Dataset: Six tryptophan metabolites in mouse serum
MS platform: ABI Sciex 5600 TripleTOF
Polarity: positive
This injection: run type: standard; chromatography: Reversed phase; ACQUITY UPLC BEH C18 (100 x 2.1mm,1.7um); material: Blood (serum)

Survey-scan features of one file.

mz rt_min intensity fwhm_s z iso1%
795.040 17.27 1.5e3 12 - -
791.055 17.27 1.5e3 26 - -
845.545 17.27 1.4e3 14 - -
759.515 17.27 1.4e3 17 - -
785.589 17.31 9.4e4 204 - -
832.586 17.31 5.1e4 200 - -
787.595 17.31 7.8e3 121 - -
810.532 17.31 4.9e3 78 - -
759.640 17.31 3.4e3 19 - -
814.566 17.31 3.3e3 14 - -
767.544 17.31 2.8e3 29 - -
799.543 17.31 2.4e3 19 - -
796.516 17.31 2.0e3 36 - -
843.533 17.31 1.9e3 19 - -
730.533 17.31 1.7e3 26 - -
813.618 17.31 1.7e3 24 - -
803.596 17.31 1.7e3 17 - -
834.595 17.35 1.4e4 252 - -
787.033 17.35 3.6e3 19 - -
797.529 17.35 2.4e3 24 - -
836.542 17.35 2.2e3 10 - -
782.077 17.35 2.1e3 17 - -
842.523 17.35 1.9e3 19 - -
406.745 17.35 1.6e3 17 - -
811.534 17.38 4.7e3 31 - -
822.557 17.38 3.1e3 19 - -
771.608 17.38 2.5e3 26 - -
804.995 17.38 2.4e3 33 - -
813.541 17.38 2.4e3 43 - -
846.611 17.38 1.7e3 17 - -
798.584 17.42 3.1e3 7 - -
742.566 17.42 2.2e3 10 - -
788.524 17.42 1.8e3 19 - -
820.588 17.46 1.1e4 195 - -
774.590 17.46 7.1e3 95 - -
827.543 17.46 4.1e3 19 - -
840.577 17.46 2.8e3 26 - -
757.627 17.46 2.6e3 21 - -
899.496 17.46 2.0e3 17 - -
815.545 17.46 1.7e3 14 - -
793.571 17.50 4.9e3 21 - -
802.599 17.50 3.1e3 31 - -
848.559 17.50 2.9e3 43 1 79
852.609 17.50 2.8e3 19 - -
841.569 17.50 2.2e3 14 - -
870.536 17.50 1.9e3 19 - -
369.349 17.50 1.4e3 26 - -
786.535 17.54 4.5e3 19 - -
801.574 17.54 3.3e3 17 - -
796.531 17.54 3.1e3 24 - -
872.562 17.54 3.0e3 19 - -
812.614 17.54 2.7e3 24 - -
896.551 17.54 1.9e3 7 - -
228.196 17.54 1.5e3 19 - -
772.586 17.58 3.0e4 183 - -
757.158 17.58 4.6e3 50 - -
783.071 17.58 4.4e3 24 - -
757.615 17.58 3.7e3 24 - -
798.563 17.58 3.7e3 21 - -
432.257 17.58 2.1e3 29 - -
880.477 17.58 1.9e3 31 - -
420.756 17.58 1.9e3 67 - -
804.597 17.58 1.9e3 21 - -
770.598 17.62 5.9e3 24 - -
788.029 17.62 4.0e3 17 - -
812.600 17.62 3.3e3 50 - -
504.344 17.62 2.3e3 36 - -
799.530 17.62 1.9e3 19 - -
826.605 17.62 1.8e3 29 - -
770.565 17.66 7.7e3 21 - -
811.032 17.66 3.9e3 33 1 71
758.154 17.66 3.8e3 17 - -
757.544 17.66 3.0e3 19 - -
805.057 17.66 3.0e3 33 - -
759.655 17.66 2.5e3 21 - -
822.567 17.66 2.3e3 10 - -
861.500 17.66 2.1e3 19 - -
718.574 17.66 1.7e3 24 - -
774.570 17.70 9.2e3 12 - -
798.596 17.70 4.4e3 17 - -
339.163 17.70 2.6e3 21 - -
851.588 17.70 2.6e3 45 - -
775.594 17.70 2.5e3 10 - -
431.745 17.70 1.7e3 24 - -
397.182 17.70 1.5e3 10 - -
184.072 17.70 1.4e3 24 - -
408.748 17.74 6.0e3 62 - -
800.564 17.74 4.9e3 17 - -
788.534 17.74 4.3e3 43 - -
397.384 17.74 2.9e3 90 - -
779.049 17.74 2.9e3 19 - -
856.570 17.74 2.9e3 19 - -
724.534 17.74 2.4e3 26 - -
820.537 17.74 2.1e3 10 - -
854.559 17.78 4.9e3 17 - -
794.073 17.78 4.0e3 36 - -
771.576 17.78 3.8e3 19 - -
795.569 17.78 3.4e3 10 - -
812.541 17.78 3.3e3 17 - -
786.029 17.78 2.8e3 17 - -
822.543 17.78 2.3e3 10 - -
734.568 17.82 2.6e4 162 1 46
773.589 17.82 1.6e4 150 - -
790.562 17.82 1.5e4 76 - -
848.546 17.82 5.6e3 26 - -
793.589 17.82 5.1e3 38 - -
766.531 17.82 4.7e3 81 - -
794.052 17.82 3.7e3 33 - -
802.047 17.82 3.2e3 29 2 148
850.596 17.82 2.8e3 29 - -
774.556 17.82 2.7e3 26 - -
836.600 17.82 2.5e3 19 - -
759.156 17.82 2.3e3 19 - -
799.584 17.82 2.3e3 33 - -
775.577 17.82 2.2e3 17 - -
793.540 17.86 3.0e3 19 - -
651.436 17.86 2.2e3 21 - -
783.634 17.86 2.0e3 21 - -
759.455 17.86 2.0e3 10 - -
384.231 17.86 1.7e3 17 - -
784.078 17.86 1.7e3 14 - -
860.496 17.90 3.5e3 45 - -
755.539 17.90 3.4e3 38 - -
706.464 17.90 3.3e3 26 - -
399.767 17.90 3.3e3 69 - -
823.605 17.90 2.9e3 12 - -
800.038 17.90 2.8e3 19 - -
730.574 17.90 2.5e3 43 - -
798.524 17.90 2.2e3 24 2 148
407.252 17.90 1.6e3 57 - -
791.562 17.94 9.2e3 21 - -
763.590 17.94 3.6e3 24 - -
801.539 17.94 3.6e3 19 - -
747.576 17.94 3.1e3 26 - -
814.561 17.94 2.9e3 17 - -
827.603 17.94 2.5e3 10 - -
409.748 17.94 1.8e3 21 - -
819.601 17.98 7.5e3 100 - -
849.547 17.98 5.1e3 10 - -
408.251 17.98 4.6e3 43 - -
743.569 17.98 3.3e3 36 - -
756.539 17.98 3.1e3 14 - -
821.517 17.98 1.7e3 21 - -
780.552 18.02 1.2e5 121 - -
732.554 18.02 4.2e4 86 - -
775.568 18.02 6.2e3 12 - -
880.489 18.02 5.2e3 12 - -
795.608 18.02 5.0e3 29 - -
339.166 18.02 4.3e3 19 - -
757.130 18.02 2.2e3 10 2 139
855.560 18.02 2.1e3 29 - -
824.605 18.02 1.9e3 19 - -
725.524 18.02 1.5e3 33 - -
764.523 18.06 1.5e4 93 - -
788.031 18.06 4.8e3 48 2 89
812.039 18.06 3.6e3 12 - -
812.551 18.06 3.3e3 14 - -
798.547 18.06 3.1e3 10 - -
758.168 18.06 2.7e3 19 - -
822.599 18.10 6.6e3 50 - -
705.586 18.10 5.2e3 24 - -
801.578 18.10 3.6e3 19 - -
799.598 18.10 2.9e3 19 - -
410.754 18.10 2.5e3 17 - -
814.546 18.10 1.9e3 26 - -
479.334 18.14 5.5e3 64 - -
812.526 18.14 2.6e3 21 - -
852.599 18.14 2.3e3 43 - -
757.155 18.18 1.1e4 14 - -
786.531 18.18 7.8e3 59 2 88
774.564 18.18 5.7e3 33 - -
479.331 18.18 5.0e3 55 - -
757.618 18.18 4.6e3 12 - -
409.248 18.18 3.5e3 36 - -
779.036 18.18 2.5e3 14 - -
802.608 18.18 2.5e3 33 - -
880.472 18.18 2.2e3 26 1 85
807.024 18.18 1.9e3 24 - -
751.554 18.18 1.8e3 17 - -
338.172 18.18 1.7e3 33 - -
406.251 18.18 1.5e3 26 - -
781.555 18.22 6.0e4 124 - -
429.372 18.22 1.1e4 55 1 37
769.560 18.22 1.0e4 31 2 104
770.606 18.22 4.3e3 26 - -
899.501 18.22 2.6e3 7 - -
504.346 18.22 2.6e3 24 - -
759.573 18.26 1.4e6 81 - -
407.748 18.26 8.3e3 93 - -
757.172 18.26 6.5e3 24 - -
757.556 18.26 5.8e3 19 - -
821.621 18.26 3.3e3 17 - -
792.558 18.26 2.5e3 21 - -
800.547 18.30 2.8e3 12 - -
825.559 18.30 2.5e3 21 - -
760.191 18.30 2.4e3 19 - -
407.250 18.30 2.4e3 43 - -
469.369 18.30 1.5e3 24 - -
784.645 18.30 1.5e3 17 - -
409.746 18.30 1.4e3 33 - -
835.601 18.33 4.7e3 40 - -
771.601 18.33 4.5e3 10 - -
774.598 18.33 4.1e3 14 - -
862.488 18.33 3.1e3 33 - -
801.589 18.33 2.7e3 43 - -
821.534 18.33 2.4e3 24 - -
798.530 18.33 2.2e3 29 - -
812.536 18.33 2.1e3 14 - -
502.327 18.33 1.6e3 12 - -
758.570 18.37 1.9e6 107 - -
761.580 18.37 4.6e4 100 - -
733.557 18.37 2.1e4 81 - -
805.545 18.37 3.9e3 21 - -
754.540 18.37 3.7e3 24 - -
784.069 18.37 3.2e3 12 - -
796.543 18.37 2.9e3 19 - -
763.579 18.37 2.8e3 36 - -
856.582 18.37 2.8e3 10 - -
419.748 18.37 2.0e3 12 - -
876.588 18.37 1.5e3 36 - -
770.567 18.41 1.1e4 64 - -
811.602 18.41 8.5e3 352 - -
337.167 18.41 5.8e3 97 - -
796.516 18.41 4.6e3 14 - -
789.554 18.41 3.4e3 36 - -
776.577 18.41 2.7e3 33 - -
788.605 18.41 2.7e3 19 - -
772.536 18.41 2.6e3 19 - -
789.040 18.41 1.8e3 40 - -
765.526 18.45 8.8e3 59 - -
799.538 18.45 7.3e3 12 1 31
754.531 18.45 4.4e3 24 - -
705.593 18.45 4.4e3 19 1 58
767.547 18.45 4.0e3 19 - -
391.774 18.45 2.7e3 40 - -
707.468 18.45 2.1e3 33 - -
777.544 18.49 7.3e3 45 1 61
787.531 18.49 7.3e3 83 - -
791.546 18.49 3.3e3 17 - -
747.567 18.49 3.2e3 12 - -
650.439 18.49 3.2e3 29 - -
774.577 18.53 7.3e3 29 - -
778.545 18.53 5.4e3 45 - -
848.538 18.53 4.3e3 21 - -
763.587 18.53 4.1e3 14 - -
826.596 18.53 2.9e3 19 - -
799.043 18.53 2.3e3 14 - -
624.510 18.53 1.7e3 29 - -
760.576 18.57 7.9e5 12 - -
478.329 18.57 1.4e4 200 - -
792.586 18.57 7.3e3 21 - -
406.752 18.57 3.7e3 64 - -
496.424 18.57 3.7e3 14 - -
820.626 18.57 2.7e3 14 - -
706.463 18.57 2.7e3 29 - -
724.529 18.57 2.5e3 26 - -
812.040 18.57 2.1e3 14 - -
758.449 18.57 1.8e3 17 - -
431.379 18.57 1.7e3 14 - -
338.166 18.57 1.6e3 33 - -
756.156 18.61 1.2e4 71 - -
782.067 18.61 8.2e3 12 - -
824.578 18.61 4.3e3 19 - -
860.497 18.61 3.1e3 29 1 48
339.161 18.61 2.3e3 40 - -
906.569 18.61 2.1e3 14 - -
794.531 18.61 1.9e3 29 - -
794.058 18.61 1.4e3 31 - -
408.368 18.61 1.4e3 14 - -
781.057 18.65 6.7e3 59 - -
796.584 18.65 5.7e3 40 1 58
795.570 18.65 4.0e3 38 - -
802.593 18.65 3.8e3 19 - -
760.291 18.65 2.4e3 14 - -
759.307 18.65 2.4e3 17 - -
849.541 18.65 1.7e3 24 - -
406.246 18.65 1.6e3 19 - -
792.580 18.69 8.7e3 24 - -
747.575 18.69 4.6e3 48 - -
820.524 18.69 2.7e3 10 - -
742.573 18.69 2.4e3 31 - -
852.613 18.69 2.1e3 33 - -
764.577 18.69 2.0e3 24 - -
762.583 18.73 9.5e3 105 - -
406.748 18.73 3.8e3 21 - -
758.165 18.73 3.3e3 31 - -
384.235 18.73 1.7e3 24 - -
774.589 18.77 7.6e3 21 1 25
758.642 18.77 5.4e3 17 - -
457.349 18.77 2.6e3 24 - -
651.441 18.77 2.3e3 10 - -
501.376 18.77 2.0e3 7 - -
799.594 18.77 2.0e3 19 - -
782.055 18.81 5.2e3 19 - -
793.555 18.81 4.2e3 17 - -
788.036 18.81 4.2e3 29 - -
786.043 18.81 3.9e3 21 - -
823.593 18.81 3.8e3 7 - -
750.545 18.81 2.9e3 45 - -
780.073 18.85 4.2e3 14 - -
809.641 18.85 2.2e3 17 - -
744.584 18.85 2.0e3 21 - -
746.570 18.89 6.5e3 74 - -
748.578 18.89 5.1e3 12 - -
771.572 18.89 4.6e3 62 - -
842.517 18.89 4.4e3 26 - -
410.761 18.89 4.2e3 43 - -
849.529 18.89 4.0e3 24 - -
811.541 18.89 2.7e3 17 - -
801.589 18.89 1.7e3 10 - -
778.047 18.93 7.2e3 86 1 66
795.567 18.93 4.1e3 21 - -
783.079 18.93 3.8e3 14 - -
771.601 18.93 3.8e3 29 - -
822.541 18.93 3.6e3 40 - -
840.574 18.93 3.3e3 24 - -
800.039 18.93 3.1e3 17 - -
780.089 18.93 3.1e3 26 - -
759.660 18.93 3.0e3 19 - -
790.039 18.93 2.4e3 14 1 65
812.601 18.93 1.9e3 24 - -
800.526 18.93 1.9e3 21 - -
830.569 18.97 1.5e4 59 1 56
756.167 18.97 8.4e3 21 - -
756.554 18.97 6.8e3 59 1 66
391.275 18.97 6.7e3 40 - -
791.559 18.97 4.8e3 24 - -
766.574 18.97 4.2e3 17 - -
796.594 18.97 3.4e3 19 - -
803.555 18.97 3.2e3 12 - -
783.058 18.97 2.7e3 19 - -
391.772 18.97 2.6e3 38 - -
810.661 18.97 2.3e3 17 - -
782.569 19.01 2.2e5 48 1 51
398.762 19.01 1.7e4 74 2 57
390.773 19.01 7.8e3 93 - -
799.609 19.01 3.1e3 24 - -
776.573 19.01 2.6e3 24 - -
412.271 19.01 2.4e3 26 - -
798.528 19.01 2.2e3 12 - -
403.277 19.01 1.9e3 26 - -
820.609 19.05 6.9e3 12 - -
794.576 19.05 5.1e3 7 - -
848.535 19.05 5.1e3 14 - -
794.609 19.05 4.4e3 10 - -
792.550 19.05 3.9e3 21 2 79
771.063 19.05 3.0e3 12 - -
816.574 19.05 2.7e3 26 1 54
828.556 19.05 2.5e3 43 - -
823.573 19.05 1.9e3 12 1 83
804.553 19.09 1.8e4 26 1 58
789.544 19.09 4.5e3 64 - -
406.746 19.09 2.4e3 19 - -
794.048 19.09 2.0e3 19 - -
419.749 19.09 1.9e3 36 - -
784.067 19.09 1.8e3 17 - -
835.617 19.09 1.7e3 12 - -
794.560 19.13 4.5e3 21 - -
748.529 19.13 3.4e3 17 1 72
411.266 19.13 2.8e3 29 - -
391.775 19.13 2.7e3 12 - -
823.607 19.13 2.1e3 19 - -
403.782 19.13 1.8e3 29 - -
184.073 19.13 1.5e3 12 - -
411.771 19.17 3.5e3 26 - -
899.512 19.17 2.2e3 14 - -
880.481 19.21 2.9e3 24 1 54
786.538 19.21 1.6e3 7 - -
369.352 19.25 2.8e4 36 1 30
407.251 19.29 1.5e3 19 - -
241.885 19.52 6.4e3 17 1 20
82.997 19.64 5.5e3 24 - -
68.994 19.64 4.6e3 29 - -
122.964 19.68 1.4e4 29 1 8
81.937 19.68 3.2e3 29 - -
363.791 19.68 2.5e3 21 - -
246.863 19.72 3.9e3 19 - -
287.889 19.72 2.7e3 19 - -
